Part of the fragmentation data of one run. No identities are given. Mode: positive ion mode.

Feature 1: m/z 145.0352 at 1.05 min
Peak	ProductMz	Abund (%)
1	62.9294	2.1
2	84.9598	11.7
3	97.0076	8.4
4	102.9703	3.2
5	104.0085	1.7
6	120.9808	1.4
7	121.9661	11.0
8	122.0192	100.0
9	145.0350	1.3

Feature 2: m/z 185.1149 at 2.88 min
Peak	ProductMz	Abund (%)
1	84.9598	100.0
2	102.9702	25.3
3	116.0015	4.5
4	117.0386	3.9
5	120.9806	16.0
6	143.9968	5.9
7	162.0077	23.0
8	185.1149	97.6

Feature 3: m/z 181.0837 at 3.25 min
Peak	ProductMz	Abund (%)
1	58.9089	3.3
2	72.9374	28.8
3	90.9477	25.3
4	98.9842	100.0
5	105.0335	5.5
6	108.9584	6.2
7	113.9636	57.5
8	114.9951	3.7
9	127.0155	43.4
10	131.9744	34.3
11	141.9589	6.9
12	148.9779	5.7
13	155.0469	14.6
14	155.9745	6.0
15	159.9690	30.2
16	177.9559	5.9

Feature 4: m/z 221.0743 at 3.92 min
Peak	ProductMz	Abund (%)
1	84.9598	14.1
2	90.9768	18.8
3	102.9704	3.9
4	156.9693	6.6
5	177.0483	6.4
6	221.0744	100.0

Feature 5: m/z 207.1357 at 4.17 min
Peak	ProductMz	Abund (%)
1	84.9598	100.0
2	102.9703	23.4
3	115.9639	4.5
4	120.9806	15.4
5	125.9859	4.9
6	143.9966	38.9
7	149.0599	5.6
8	207.1359	24.3

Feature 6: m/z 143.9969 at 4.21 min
Peak	ProductMz	Abund (%)
1	56.9653	4.2
2	60.9579	1.0
3	62.9294	6.5
4	70.0128	2.2
5	79.0180	18.4
6	84.9598	43.9
7	88.0232	27.6
8	97.0076	9.2
9	97.0285	1.8
10	102.9703	15.2
11	103.9555	4.4
12	104.0087	2.1
13	120.0237	10.5
14	120.9808	8.3
15	121.9661	48.2
16	122.0192	100.0
17	134.0125	2.7

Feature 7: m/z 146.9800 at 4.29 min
Peak	ProductMz	Abund (%)
1	64.9276	14.8
2	88.9523	1.2
3	97.0076	2.7
4	105.9539	8.5
5	111.9950	1.1
6	119.0853	1.4
7	122.0191	13.6
8	123.0229	2.5
9	123.9644	100.0
10	124.0150	73.5
11	142.0255	11.9
12	146.9803	1.6

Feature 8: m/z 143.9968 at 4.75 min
Peak	ProductMz	Abund (%)
1	56.9653	7.8
2	60.9581	1.1
3	62.9295	9.7
4	70.0127	5.8
5	71.9522	1.0
6	78.9974	1.1
7	79.0181	54.0
8	81.0145	2.3
9	84.9598	47.5
10	88.0232	56.0
11	90.0196	1.1
12	97.0077	10.0
13	97.0285	3.9
14	102.9703	13.9
15	103.9555	5.9
16	104.0085	1.9
17	116.0018	1.1
18	120.0236	9.2
19	120.9809	9.3
20	121.9661	72.8
21	122.0192	100.0
22	134.0121	3.3
23	140.0300	1.0

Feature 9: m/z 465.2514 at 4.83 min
Peak	ProductMz	Abund (%)
1	99.0740	4.1
2	158.9269	4.0
3	163.9721	3.6
4	198.9117	3.5
5	290.2628	3.9
6	311.0447	4.3
7	429.2294	6.8
8	446.2099	30.1
9	447.2481	26.2
10	448.2426	8.3
11	465.2552	100.0

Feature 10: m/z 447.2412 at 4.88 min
Peak	ProductMz	Abund (%)
1	56.9995	7.1
2	217.1625	10.5
3	317.8829	8.9
4	429.2315	34.9
5	447.2420	100.0

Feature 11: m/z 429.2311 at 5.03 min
Peak	ProductMz	Abund (%)
1	57.9406	1.2
2	140.1220	1.7
3	199.7651	1.5
4	301.0774	1.4
5	393.2059	2.5
6	411.2214	14.5
7	429.2281	100.0

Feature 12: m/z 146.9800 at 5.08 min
Peak	ProductMz	Abund (%)
1	64.9276	18.1
2	97.0076	2.7
3	105.9538	9.2
4	119.0855	1.2
5	121.9664	1.7
6	122.0191	7.4
7	122.9697	2.9
8	123.0230	3.0
9	123.9644	100.0
10	124.0149	51.4
11	142.0258	9.6
12	146.9803	4.7

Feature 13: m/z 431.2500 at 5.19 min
Peak	ProductMz	Abund (%)
1	56.9653	2.8
2	393.2303	4.0
3	395.2217	27.8
4	411.2420	14.2
5	413.2333	100.0
6	414.2421	13.4

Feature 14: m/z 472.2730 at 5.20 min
Peak	ProductMz	Abund (%)
1	80.9480	21.3
2	148.9201	1.1
3	395.2273	4.5
4	413.2357	13.5
5	431.2459	53.6
6	432.2492	8.2
7	449.2575	100.0
8	450.2615	18.0

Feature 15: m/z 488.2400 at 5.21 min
Peak	ProductMz	Abund (%)
1	409.1813	9.1
2	411.1978	47.0
3	429.2081	69.1
4	446.2209	8.5
5	447.2187	100.0
6	448.2255	9.3

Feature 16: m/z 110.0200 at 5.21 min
Peak	ProductMz	Abund (%)
1	67.0546	1.7
2	72.9374	3.1
3	77.9988	4.8
4	81.0700	1.5
5	86.0065	1.8
6	87.0041	100.0
7	88.0042	3.9
8	90.9478	3.0
9	96.0093	19.9
10	97.0096	3.3

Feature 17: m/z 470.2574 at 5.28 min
Peak	ProductMz	Abund (%)
1	156.1762	1.1
2	187.8781	1.3
3	250.2825	1.1
4	429.2317	19.2
5	430.2360	2.1
6	447.2419	100.0
7	448.2445	12.2
8	465.2517	1.6

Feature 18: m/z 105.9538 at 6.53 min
Peak	ProductMz	Abund (%)
1	53.0392	9.6
2	56.9654	2.7
3	64.9276	100.0
4	64.9551	4.0
5	97.0078	4.4

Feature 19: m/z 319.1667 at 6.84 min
Peak	ProductMz	Abund (%)
1	80.9480	6.5
2	254.8465	10.3
3	272.8550	11.6
4	319.1666	100.0

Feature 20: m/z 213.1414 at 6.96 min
Peak	ProductMz	Abund (%)
1	53.0392	2.3
2	57.0707	1.9
3	88.0754	8.6
4	90.9033	9.5
5	121.9575	2.1
6	128.8355	2.6
7	130.9585	4.7
8	131.9298	23.3
9	139.9687	2.7
10	141.0002	9.1
11	145.0428	11.5
12	148.9439	8.6
13	148.9690	20.1
14	149.9405	100.0
15	159.9627	2.7
16	166.9798	3.1
17	167.9507	9.1
18	172.9566	5.3
19	195.1313	3.0
20	213.1416	24.1

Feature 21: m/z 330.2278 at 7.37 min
Peak	ProductMz	Abund (%)
1	55.9786	1.7
2	64.9777	2.9
3	153.0032	10.1
4	155.0193	19.4
5	165.1146	2.4
6	171.0140	100.0
7	172.0142	3.9
8	221.1028	3.6
9	223.1191	3.6
10	239.1131	24.5
11	262.9412	2.2
12	307.2111	13.2

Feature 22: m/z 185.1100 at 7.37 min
Peak	ProductMz	Abund (%)
1	84.9597	100.0
2	102.9703	24.1
3	114.9564	4.8
4	120.9653	39.8
5	120.9807	26.3
6	121.9662	13.0
7	132.9669	8.1
8	134.0125	6.8
9	143.9810	21.0
10	143.9976	6.2
11	152.9549	9.3
12	162.0072	26.0

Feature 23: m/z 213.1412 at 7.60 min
Peak	ProductMz	Abund (%)
1	53.9153	1.1
2	57.0704	1.1
3	83.0858	1.2
4	88.0759	6.8
5	89.9059	1.3
6	90.9032	11.0
7	111.0530	1.4
8	121.9574	2.8
9	129.0475	1.6
10	130.9329	5.8
11	130.9583	2.9
12	131.9299	23.5
13	141.0007	1.6
14	145.0429	5.3
15	148.9437	9.1
16	148.9689	18.2
17	149.9404	100.0
18	155.0674	1.6
19	158.0269	1.5
20	166.9543	2.1
21	166.9788	2.0
22	167.9509	9.8
23	172.9563	6.7
24	195.1315	2.0
25	213.1416	19.1

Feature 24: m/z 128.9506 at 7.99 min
Peak	ProductMz	Abund (%)
1	55.0548	2.2
2	55.9349	14.4
3	59.9307	6.7
4	72.0366	1.2
5	72.9374	2.9
6	74.9977	1.3
7	77.0013	1.3
8	83.0855	1.7
9	85.0070	23.7
10	86.0065	100.0
11	86.0600	1.7
12	88.0756	2.0
13	88.9080	2.2
14	88.9527	2.1
15	90.9479	2.7
16	94.0121	2.7
17	95.0117	20.5
18	98.0134	12.6
19	106.9428	2.5
20	111.9683	29.6
21	112.9668	26.1
22	118.9674	7.7
23	120.9646	2.1
24	128.9508	11.2

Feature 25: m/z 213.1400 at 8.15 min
Peak	ProductMz	Abund (%)
1	83.0856	1.5
2	88.0759	6.0
3	89.9064	2.1
4	90.9035	7.0
5	97.1012	1.7
6	108.9137	1.6
7	121.9568	3.1
8	129.0480	5.7
9	130.9328	3.4
10	130.9584	2.2
11	131.9298	29.4
12	140.9992	2.0
13	145.0428	7.5
14	148.9435	12.3
15	148.9690	11.9
16	149.9405	100.0
17	150.1230	1.7
18	166.9540	2.6
19	167.9510	7.5
20	172.9559	5.8
21	195.1314	3.1
22	213.1422	24.9

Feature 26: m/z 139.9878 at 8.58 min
Peak	ProductMz	Abund (%)
1	57.9352	16.9
2	72.9373	2.8
3	74.0967	9.5
4	75.9456	1.4
5	90.9477	2.2
6	98.9611	5.0
7	113.9635	1.5
8	116.9719	100.0
9	117.9752	1.4
10	131.9741	1.0
11	139.9876	4.1

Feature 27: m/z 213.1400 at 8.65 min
Peak	ProductMz	Abund (%)
1	60.0450	2.1
2	83.0856	2.2
3	88.0757	10.5
4	90.9033	8.8
5	97.1011	2.7
6	129.0479	4.1
7	130.9330	2.3
8	131.0273	1.9
9	131.9297	27.1
10	145.0426	15.4
11	148.9434	10.4
12	148.9688	2.0
13	149.9405	100.0
14	167.9513	10.6
15	172.9562	7.2
16	179.0991	1.9
17	195.1317	10.0
18	213.1420	47.1

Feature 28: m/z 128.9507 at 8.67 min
Peak	ProductMz	Abund (%)
1	55.0546	2.1
2	55.9349	11.2
3	59.9307	14.2
4	70.0653	2.8
5	72.9375	3.8
6	77.0012	2.1
7	85.0070	17.6
8	86.0065	100.0
9	87.0921	2.5
10	88.0757	4.1
11	90.8718	2.4
12	94.0124	2.6
13	95.0117	22.7
14	98.0134	2.9
15	104.9518	2.3
16	106.9433	3.0
17	111.9685	27.9
18	112.9669	12.0
19	118.9677	10.6
20	124.9532	2.8
21	128.9514	11.1

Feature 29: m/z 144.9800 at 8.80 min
Peak	ProductMz	Abund (%)
1	62.9295	18.7
2	80.9395	1.2
3	103.9556	10.7
4	121.9662	100.0
5	122.9698	1.2
6	144.9822	3.1

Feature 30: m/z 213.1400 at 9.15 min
Peak	ProductMz	Abund (%)
1	56.9695	1.6
2	69.0703	2.3
3	69.8837	1.8
4	83.0857	4.3
5	88.0758	9.6
6	90.9034	8.7
7	129.0481	10.1
8	131.9299	23.4
9	145.0431	10.8
10	149.9404	100.0
11	167.9511	8.3
12	172.9562	3.9
13	192.1745	2.0
14	195.1306	3.6
15	197.1118	3.0
16	213.1420	42.2

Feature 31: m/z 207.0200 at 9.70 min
Peak	ProductMz	Abund (%)
1	115.9641	100.0
2	116.0528	1.2
3	116.9723	4.6
4	133.9747	44.9
5	156.9912	4.4
6	165.1135	1.2
7	165.9911	6.7
8	184.0016	16.6

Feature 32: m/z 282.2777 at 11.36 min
Peak	ProductMz	Abund (%)
1	50.4239	4.9
2	59.2870	5.8
3	66.3424	5.3
4	86.4779	5.8
5	86.4832	5.8
6	99.8449	6.2
7	128.4171	6.6
8	132.1641	7.3
9	282.2769	100.0

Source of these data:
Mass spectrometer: Q Exactive
Run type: standard
Method: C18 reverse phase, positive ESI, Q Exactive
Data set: ONR Primary Bile acids
Tags: GNPS, Metabolomics, Bile acids
